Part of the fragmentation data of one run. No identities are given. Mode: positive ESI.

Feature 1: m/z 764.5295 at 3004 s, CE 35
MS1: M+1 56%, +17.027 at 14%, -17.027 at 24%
strong (>30%): 585.403
medium (5-30%): 277.345 335.331 567.568 651.384 652.522 706.510 729.176 745.651 746.576
weak (<5%): 233.223 307.213 337.226 493.382 548.008 554.375 623.490 663.307 705.118 711.422 720.870 721.677

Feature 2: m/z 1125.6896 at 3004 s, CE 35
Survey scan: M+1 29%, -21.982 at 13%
strong (>30%): 1066.703 1067.648
medium (5-30%): 995.606 1066.049 1106.653 1107.676
weak (<5%): 864.562 899.598 996.641 1038.679 1039.644 1096.577 1097.674

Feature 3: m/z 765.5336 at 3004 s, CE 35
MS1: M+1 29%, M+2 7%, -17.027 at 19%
strong (>30%): 586.411 653.312 655.467 667.622 747.422
medium (5-30%): 293.195 411.470 422.809 442.722 477.209 517.431 551.373 568.363 582.491 624.537 636.743 637.416 653.966 687.612 712.541 729.052 737.258

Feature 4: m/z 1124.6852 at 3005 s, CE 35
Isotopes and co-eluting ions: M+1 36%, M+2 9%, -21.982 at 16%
strong (>30%): 1065.672 1066.634
medium (5-30%): 994.586 995.567 1105.672 1106.621
weak (<5%): 863.500 1037.588 1038.606 1095.570 1096.661

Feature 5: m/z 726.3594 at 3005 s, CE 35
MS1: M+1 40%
strong (>30%): 608.252 609.303 613.263
medium (5-30%): 374.876 469.380 487.577 510.528 514.840 518.196 557.192 597.637 614.543 626.906 627.631 641.330 642.677 644.374 655.363 679.886 693.314 698.464 708.136

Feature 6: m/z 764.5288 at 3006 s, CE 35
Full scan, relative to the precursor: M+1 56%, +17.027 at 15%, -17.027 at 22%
strong (>30%): 585.396
medium (5-30%): 309.235 475.273 554.184 567.461 651.463 652.641 729.282 746.312
weak (<5%): 335.264 351.237 493.685 511.366 608.297 621.652 634.581 655.643 658.171 663.886 711.397 721.129 723.486

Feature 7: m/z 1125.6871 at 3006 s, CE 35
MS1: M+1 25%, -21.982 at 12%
strong (>30%): 1066.586 1067.634
medium (5-30%): 995.656 996.610 1106.627 1107.656
weak (<5%): 864.469 1038.580 1039.629 1096.640 1097.709

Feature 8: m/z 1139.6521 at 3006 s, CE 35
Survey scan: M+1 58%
strong (>30%): 1081.548 1121.636
weak (<5%): 1010.641 1053.584 1111.696

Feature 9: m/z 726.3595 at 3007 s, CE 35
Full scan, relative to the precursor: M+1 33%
strong (>30%): 608.474 609.376 613.401
medium (5-30%): 347.298 428.292 514.481 571.151 591.594 614.507 628.615 658.260 707.460 708.601
weak (<5%): 236.067 320.362 339.308 413.722 435.373 487.591 527.080 667.536 675.190

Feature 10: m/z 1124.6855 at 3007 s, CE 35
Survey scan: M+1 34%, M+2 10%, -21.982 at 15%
strong (>30%): 1065.629 1066.638
medium (5-30%): 994.592 995.566 1105.645 1106.624
weak (<5%): 864.552 1037.608 1038.627 1095.572 1096.692

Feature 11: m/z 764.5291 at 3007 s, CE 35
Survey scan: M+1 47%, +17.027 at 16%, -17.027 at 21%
strong (>30%): 585.415 651.497 652.501
medium (5-30%): 307.066 309.312 335.137 461.525 511.485 539.484 549.150 552.954 567.408 705.427 729.110 742.004 746.598 747.594
weak (<5%): 337.787 493.404 727.633 729.911 745.603

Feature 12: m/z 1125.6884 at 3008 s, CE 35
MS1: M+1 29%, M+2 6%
strong (>30%): 1066.754 1067.642
medium (5-30%): 995.651 996.773 1066.140 1106.686 1107.686
weak (<5%): 1038.800 1039.711 1096.724 1097.814

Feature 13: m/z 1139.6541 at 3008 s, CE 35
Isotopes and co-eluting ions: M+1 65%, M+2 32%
strong (>30%): 1081.601 1121.616
weak (<5%): 1010.508 1053.699

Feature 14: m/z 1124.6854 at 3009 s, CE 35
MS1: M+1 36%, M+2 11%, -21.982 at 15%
strong (>30%): 1065.641 1066.650
medium (5-30%): 994.577 995.554 1105.648 1106.622
weak (<5%): 1037.657 1038.685 1095.613 1096.635

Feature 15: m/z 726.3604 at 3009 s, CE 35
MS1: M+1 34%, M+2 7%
strong (>30%): 609.417 627.490
medium (5-30%): 377.405 416.508 429.515 461.136 469.209 491.563 585.722 595.458 608.255 613.434 614.387 665.458 670.255 676.382 689.500 690.950 694.755 706.990 708.004 708.760

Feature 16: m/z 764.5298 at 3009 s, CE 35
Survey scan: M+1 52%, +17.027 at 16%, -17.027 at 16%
strong (>30%): 585.562
medium (5-30%): 567.272 651.578 652.577 666.176 729.264 746.263 747.314
weak (<5%): 363.170 395.233 408.206 434.462 435.722 477.542 485.364 493.050 503.429 680.093 711.642 720.287 723.689 733.348

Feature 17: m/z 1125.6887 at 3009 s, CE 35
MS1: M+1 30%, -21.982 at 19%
strong (>30%): 1066.639 1067.640
medium (5-30%): 995.686 996.623 1106.652 1107.716
weak (<5%): 864.537 1038.714 1039.629 1096.612 1097.768

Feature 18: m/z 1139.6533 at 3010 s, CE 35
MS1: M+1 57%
strong (>30%): 1081.589 1121.586
weak (<5%): 1010.449 1053.557 1111.732

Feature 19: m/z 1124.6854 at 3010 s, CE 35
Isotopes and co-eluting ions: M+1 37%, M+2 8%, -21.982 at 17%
strong (>30%): 1065.668 1066.623
medium (5-30%): 994.658 995.689 1105.679 1106.667
weak (<5%): 863.547 1037.665 1038.636 1095.680 1096.613

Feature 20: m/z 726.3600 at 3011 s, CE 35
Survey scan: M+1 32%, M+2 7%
strong (>30%): 608.789 609.573 613.414 708.423
medium (5-30%): 378.102 435.426 469.477 501.486 514.450 551.390 597.387 600.344 614.676 623.197 627.558 655.675 679.440 681.245 690.352 691.618 693.471 707.446

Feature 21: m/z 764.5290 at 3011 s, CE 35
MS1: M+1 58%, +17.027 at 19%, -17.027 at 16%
strong (>30%): 585.474
medium (5-30%): 307.050 335.217 553.827 567.666 596.676 651.696 652.677 729.229 746.367
weak (<5%): 315.364 373.189 511.462 548.854 551.168 647.246 654.610 663.301 669.104 705.513 745.135 747.015

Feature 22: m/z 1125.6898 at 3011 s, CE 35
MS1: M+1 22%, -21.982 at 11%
strong (>30%): 1066.564 1067.609
medium (5-30%): 996.614 1106.606 1107.626
weak (<5%): 995.629 1038.595 1039.604 1096.844 1097.730

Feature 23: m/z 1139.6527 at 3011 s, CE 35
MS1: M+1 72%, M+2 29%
strong (>30%): 1081.583 1121.594
weak (<5%): 1010.693 1053.711 1082.693 1111.652

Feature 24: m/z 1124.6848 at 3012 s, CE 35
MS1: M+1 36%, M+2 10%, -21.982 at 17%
strong (>30%): 1065.680 1066.629
medium (5-30%): 994.613 995.684 1105.692 1106.685
weak (<5%): 1037.672 1038.684 1095.651 1096.649

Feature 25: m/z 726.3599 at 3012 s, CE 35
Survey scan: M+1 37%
strong (>30%): 608.399 609.410 613.281 626.981
medium (5-30%): 384.928 415.041 418.148 497.352 509.738 537.615 553.670 557.445 596.277 611.507 614.154 625.420 627.655 652.083 679.108 686.539 707.623 708.715

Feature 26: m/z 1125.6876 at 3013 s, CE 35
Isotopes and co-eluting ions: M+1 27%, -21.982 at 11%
strong (>30%): 1066.576 1067.614
medium (5-30%): 995.601 996.615 1039.697 1106.582 1107.653
weak (<5%): 1038.577 1063.752 1096.595 1097.592

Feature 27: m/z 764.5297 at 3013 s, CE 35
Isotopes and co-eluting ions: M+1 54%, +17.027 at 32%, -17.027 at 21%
strong (>30%): 585.364 652.544
medium (5-30%): 335.306 395.281 428.356 442.049 447.535 497.509 553.516 564.488 567.557 586.039 591.224 623.619 633.830 645.506 650.180 655.538 666.502 729.164 736.392 746.583

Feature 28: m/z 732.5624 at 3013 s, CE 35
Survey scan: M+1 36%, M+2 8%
strong (>30%): 570.358
medium (5-30%): 552.566
weak (<5%): 611.023 634.509 699.723 715.238

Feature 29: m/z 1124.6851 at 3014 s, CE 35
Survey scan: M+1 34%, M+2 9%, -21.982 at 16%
strong (>30%): 1065.689 1066.657
medium (5-30%): 994.583 995.656 1105.672 1106.676
weak (<5%): 863.519 1037.711 1038.688 1095.640 1096.679

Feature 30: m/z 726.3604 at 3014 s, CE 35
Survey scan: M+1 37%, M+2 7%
strong (>30%): 609.302 613.114 627.246 681.627 707.386
medium (5-30%): 406.262 433.229 463.245 469.386 525.343 564.393 569.426 585.468 607.884 614.181 628.623 655.287 679.488 680.575 689.663 708.858 711.269

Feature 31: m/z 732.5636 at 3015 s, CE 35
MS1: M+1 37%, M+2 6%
strong (>30%): 570.493
medium (5-30%): 552.461 569.863
weak (<5%): 592.937 713.907 714.655

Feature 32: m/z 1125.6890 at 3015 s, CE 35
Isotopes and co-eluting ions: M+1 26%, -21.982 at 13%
strong (>30%): 1066.619 1067.665
medium (5-30%): 995.638 996.652 1106.687 1107.652
weak (<5%): 1038.552 1039.584 1096.722 1097.677

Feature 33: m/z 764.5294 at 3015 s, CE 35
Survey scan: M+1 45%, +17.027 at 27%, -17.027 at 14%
strong (>30%): 553.744 585.364 652.509
medium (5-30%): 393.417 541.429 548.044 567.515 570.303 607.412 621.502 623.564 636.326 651.450 663.303 664.439 667.316 693.745 704.332 729.385 733.628 746.274 746.940

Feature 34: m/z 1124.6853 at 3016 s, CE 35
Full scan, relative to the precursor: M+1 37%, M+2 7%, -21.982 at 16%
strong (>30%): 1065.683 1066.644
medium (5-30%): 994.615 995.663 1105.687 1106.676
weak (<5%): 863.494 1037.688 1038.638 1095.625 1096.802

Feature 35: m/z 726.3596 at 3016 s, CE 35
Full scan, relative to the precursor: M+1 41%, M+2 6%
strong (>30%): 609.151 613.458 707.397
medium (5-30%): 351.029 368.385 446.655 453.487 454.676 479.513 480.542 485.103 515.467 579.769 595.838 607.194 612.352 622.375 627.320 637.251 660.104 662.551 708.555

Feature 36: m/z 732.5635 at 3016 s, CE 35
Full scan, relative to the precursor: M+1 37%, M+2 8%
strong (>30%): 570.342
medium (5-30%): 552.501
weak (<5%): 714.435

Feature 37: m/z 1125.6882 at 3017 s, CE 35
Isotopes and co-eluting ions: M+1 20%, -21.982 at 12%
strong (>30%): 1066.618 1067.644
medium (5-30%): 995.619 1106.642 1107.706
weak (<5%): 864.522 996.622 1038.696 1039.597 1096.745 1097.748

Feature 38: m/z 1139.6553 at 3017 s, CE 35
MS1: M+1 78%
strong (>30%): 1081.585 1121.595
weak (<5%): 1010.580 1053.542 1111.591

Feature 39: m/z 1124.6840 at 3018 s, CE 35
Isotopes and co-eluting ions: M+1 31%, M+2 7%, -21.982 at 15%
strong (>30%): 1065.615 1066.640
medium (5-30%): 994.604 995.583 1105.661 1106.617
weak (<5%): 863.548 864.515 1037.595 1038.688 1095.635 1096.695

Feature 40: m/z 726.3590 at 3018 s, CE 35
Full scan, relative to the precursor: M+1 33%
strong (>30%): 609.251 613.511
medium (5-30%): 333.244 486.455 502.189 514.101 585.408 597.409 607.102 614.470 622.409 627.506 628.660 632.471 634.689 636.565 664.447 665.889 689.205 705.674 707.369 710.354

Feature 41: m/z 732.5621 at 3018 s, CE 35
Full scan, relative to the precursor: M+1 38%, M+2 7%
strong (>30%): 570.422
medium (5-30%): 552.518
weak (<5%): 714.390 715.152

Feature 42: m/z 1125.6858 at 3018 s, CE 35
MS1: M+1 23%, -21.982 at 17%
strong (>30%): 1066.680 1067.640
medium (5-30%): 995.672 996.608 1065.967 1106.629 1107.656
weak (<5%): 864.571 1038.689 1039.645 1096.631 1097.632

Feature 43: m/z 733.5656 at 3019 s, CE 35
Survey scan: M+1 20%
strong (>30%): 571.471
medium (5-30%): 553.369 570.581 611.548 715.505
weak (<5%): 339.147 351.261 358.354 367.144 455.234 493.455 522.334 523.487 537.720 561.554 580.757 584.410 594.925 621.549 652.424 703.849 716.294

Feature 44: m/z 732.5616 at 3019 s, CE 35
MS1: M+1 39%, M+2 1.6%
strong (>30%): 570.357
medium (5-30%): 552.463

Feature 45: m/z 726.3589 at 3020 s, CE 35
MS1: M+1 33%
strong (>30%): 608.632 609.272 613.512 627.534 707.541
medium (5-30%): 275.344 319.367 322.091 363.317 371.351 441.259 467.264 482.104 487.166 545.464 553.526 596.750 612.381 614.588 669.460 679.548 680.512

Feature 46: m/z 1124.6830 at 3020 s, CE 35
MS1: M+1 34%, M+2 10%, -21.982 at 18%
strong (>30%): 1065.674 1066.634
medium (5-30%): 994.534 995.692 1105.656 1106.622
weak (<5%): 863.520 1037.642 1038.672 1095.606 1096.650

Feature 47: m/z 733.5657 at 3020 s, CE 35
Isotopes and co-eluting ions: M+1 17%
strong (>30%): 571.498
medium (5-30%): 223.168 481.563 553.240 570.365 605.254 635.545 716.260
weak (<5%): 415.244 507.432 541.302 638.400 676.033 715.410

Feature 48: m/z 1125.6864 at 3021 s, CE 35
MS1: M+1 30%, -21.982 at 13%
strong (>30%): 1066.723 1067.644
medium (5-30%): 995.690 996.613 1066.059 1106.656 1107.780
weak (<5%): 864.508 865.548 1038.904 1039.732 1096.650 1097.716

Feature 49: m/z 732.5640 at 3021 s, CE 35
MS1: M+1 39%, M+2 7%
strong (>30%): 570.369
medium (5-30%): 552.430

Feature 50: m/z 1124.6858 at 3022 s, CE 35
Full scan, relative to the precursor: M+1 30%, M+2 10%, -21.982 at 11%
strong (>30%): 1065.657 1066.609
medium (5-30%): 994.665 995.720 1105.668 1106.619
weak (<5%): 1037.666 1038.666 1095.624 1096.596

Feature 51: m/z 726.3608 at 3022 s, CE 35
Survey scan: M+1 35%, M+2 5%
strong (>30%): 608.263 609.316 613.562
medium (5-30%): 414.229 450.543 480.511 516.309 557.177 563.451 612.932 614.380 627.173 690.467 707.288 708.223
weak (<5%): 255.233 285.134 379.302 443.280 497.255 506.202 689.489

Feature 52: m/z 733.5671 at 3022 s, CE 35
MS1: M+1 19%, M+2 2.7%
strong (>30%): 571.465
medium (5-30%): 570.702 594.579 612.519
weak (<5%): 321.073 347.387 351.200 405.356 406.352 413.107 423.672 492.349 519.321 544.706 551.219 555.987 586.387 592.720 635.353 638.447 697.947 715.492

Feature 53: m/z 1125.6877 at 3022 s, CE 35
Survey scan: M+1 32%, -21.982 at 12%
strong (>30%): 1066.556 1067.623
medium (5-30%): 995.624 996.578 1106.601 1107.659
weak (<5%): 1038.716 1039.639 1097.648

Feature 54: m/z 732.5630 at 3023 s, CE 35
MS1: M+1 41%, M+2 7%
strong (>30%): 570.329
medium (5-30%): 552.493
weak (<5%): 714.397

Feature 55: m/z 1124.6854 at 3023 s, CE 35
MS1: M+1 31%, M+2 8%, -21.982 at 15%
strong (>30%): 1065.672 1066.647
medium (5-30%): 994.648 995.726 1105.704 1106.663
weak (<5%): 863.526 1037.663 1038.759 1095.634 1096.719

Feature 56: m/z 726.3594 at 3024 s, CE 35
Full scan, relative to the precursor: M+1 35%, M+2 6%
strong (>30%): 608.198 609.309 613.423 708.420
medium (5-30%): 481.298 508.931 565.691 595.486 614.232 624.750 627.466 628.485 644.095 651.817 692.417 694.885 697.692 709.676 717.317
weak (<5%): 429.326 498.464 507.618

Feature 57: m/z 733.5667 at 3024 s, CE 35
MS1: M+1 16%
strong (>30%): 571.507
medium (5-30%): 378.228 453.730 552.684 553.515 570.828 603.804 645.649 715.408
weak (<5%): 405.472 407.237 463.855 522.613 563.002 565.490 616.304 621.507 640.616 648.383 661.507 665.229 716.347

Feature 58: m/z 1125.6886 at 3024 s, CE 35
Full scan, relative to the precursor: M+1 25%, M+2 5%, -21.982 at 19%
strong (>30%): 1066.610 1067.632
medium (5-30%): 996.627 1106.615 1107.684
weak (<5%): 864.608 995.640 1039.670 1097.668

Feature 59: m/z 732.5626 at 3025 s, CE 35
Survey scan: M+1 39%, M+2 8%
strong (>30%): 570.386
medium (5-30%): 552.531
weak (<5%): 714.526

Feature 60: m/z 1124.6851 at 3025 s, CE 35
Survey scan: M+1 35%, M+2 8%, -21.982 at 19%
strong (>30%): 1065.684 1066.632
medium (5-30%): 994.559 995.685 1105.671 1106.666
weak (<5%): 863.451 864.580 1037.687 1038.669 1095.594 1096.746

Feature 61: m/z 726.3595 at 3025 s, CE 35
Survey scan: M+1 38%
strong (>30%): 608.114 609.330 613.079 627.478
medium (5-30%): 325.186 423.229 516.784 611.636 643.286 681.554 690.235 707.848
weak (<5%): 333.234 469.329 477.291 491.328 579.344 621.385 628.534 640.689 666.661 680.555

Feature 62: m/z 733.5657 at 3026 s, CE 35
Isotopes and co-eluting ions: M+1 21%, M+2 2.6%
strong (>30%): 571.491
medium (5-30%): 552.389 553.507 570.496 715.167
weak (<5%): 310.213 377.384 491.558 516.393 531.172 534.310 535.317 546.503 561.737 603.544 635.730 698.367 716.171

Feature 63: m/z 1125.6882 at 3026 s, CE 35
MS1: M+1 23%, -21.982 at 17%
strong (>30%): 1066.614 1067.659
medium (5-30%): 995.709 996.710 1106.668 1107.681
weak (<5%): 899.567 994.994 1038.616 1039.611 1096.644 1097.626

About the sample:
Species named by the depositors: Brassica oleracea var. capitata
Acquired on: LTQ-FT (Thermo Fisher Scientific)
Sample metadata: tissue: leaf; organism: Brassica oleracea var. capitata; cultivar: Teruyoshi
Title: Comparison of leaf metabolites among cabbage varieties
